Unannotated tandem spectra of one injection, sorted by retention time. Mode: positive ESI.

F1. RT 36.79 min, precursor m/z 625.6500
565.7224:100 607.6896:77 551.7652:31 493.6664:30 569.5285:29 567.6621:17 608.5289:16 589.7221:13 509.5770:8 549.7465:7 537.5869:6 538.4089:5 579.7324:5 513.5840:5 507.6208:5 562.7592:5 581.6801:5 568.5236:5 593.8458:5 477.7346:4 297.2519:4 510.6098:4

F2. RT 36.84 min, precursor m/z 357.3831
302.3481:100 341.3176:89 270.3195:17 295.3448:17 314.3037:16 257.2335:13 261.1912:13 323.1843:11 232.2886:10 269.0835:9 281.2513:8 342.2574:8 123.1342:6 195.1498:6 137.1471:6 266.1465:5 288.3035:5 256.2614:5 157.1846:5 155.1380:5 86.9949:4 322.3550:4

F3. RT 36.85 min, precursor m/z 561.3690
543.5912:100 475.4907:89 542.7853:13 476.1044:6 474.7077:5 544.4808:4 419.4029:3 505.6628:2 504.7065:1 503.6621:1 448.7128:1

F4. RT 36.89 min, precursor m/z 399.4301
299.2794:100 199.1488:14 343.2716:13 273.3065:10 363.4224:6 217.1912:4 271.0755:4 285.3532:4 149.0726:3 199.7716:3 191.1534:2 344.4149:2 300.2415:2 233.2915:2

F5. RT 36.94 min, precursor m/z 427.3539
269.3076:100 371.4072:60 408.6953:31 287.3024:29 315.3438:28 301.3158:26 259.2841:26 342.3293:22 212.2546:21 129.0953:19 241.2350:19 343.3911:19 399.4724:19 185.2263:19 233.2813:18 383.4597:17 369.3741:16 351.4055:11 381.3984:10 328.3708:9 273.3261:9 205.1101:8

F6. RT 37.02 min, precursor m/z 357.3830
339.4176:100 340.4066:22 299.3451:9 273.3206:8 189.0409:7 261.3142:7 302.2477:5 314.3512:5 267.2961:5 287.3121:5 341.2758:5 315.3532:4 160.2023:4 269.3353:4 123.1523:4 272.1449:4 104.1118:3 294.2984:3

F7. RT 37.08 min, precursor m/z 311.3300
149.1423:100 221.2490:74 295.8913:60 111.1186:55 127.1689:38 81.0964:26 203.2404:23 123.1061:18

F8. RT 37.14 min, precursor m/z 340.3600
310.3867:100 281.3387:40 228.2910:35 313.1399:35 280.2655:26 324.8220:23 99.1367:16 283.6946:14 116.1413:10 243.0816:10 276.6954:9 120.9040:9

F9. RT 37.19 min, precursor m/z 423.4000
140.1817:100 406.4972:10 363.4486:3 98.1004:3 111.1415:1 368.3246:1

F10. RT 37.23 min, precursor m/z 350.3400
98.0529:100 224.2671:14 333.2852:12 293.3142:11 248.1774:10 137.1687:8 276.3449:8 152.0603:8 210.1788:7 138.0447:6 207.2060:6 95.0993:5 235.2802:5 195.1906:5 277.1678:5 250.3033:5 184.2158:5

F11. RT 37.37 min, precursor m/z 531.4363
513.5541:100 475.4641:18 457.4161:11 486.5321:6 512.6994:6 495.6056:4 471.5600:4 487.6501:3 419.2970:2 489.7259:2 499.7683:2 248.2979:2 468.6789:2 405.4517:1 515.6798:1 485.5803:1 446.2251:1 123.0726:1 472.3749:1 363.4062:1 501.0177:1 177.0261:1

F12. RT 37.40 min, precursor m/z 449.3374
431.5106:100 391.4540:10 432.4272:10 430.5004:8 123.0894:8 389.3956:7 403.4619:4 349.4118:4 151.1263:4 179.1228:3 193.2244:3 137.0885:3 433.2448:3 337.3619:3 307.3098:3 263.3000:2 205.2215:2 125.1189:2 239.2998:2 390.4712:2 177.1155:2

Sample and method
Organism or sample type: Homo sapiens
Mass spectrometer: LTQ Orbitrap Velos
This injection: time: 24 h; method: lipidomics LC-MS/MS positive mode, HSS T3 column, LTQ Orbitrap Velos; treatment: mock infection; material: primary human airway epithelial cells
Dataset: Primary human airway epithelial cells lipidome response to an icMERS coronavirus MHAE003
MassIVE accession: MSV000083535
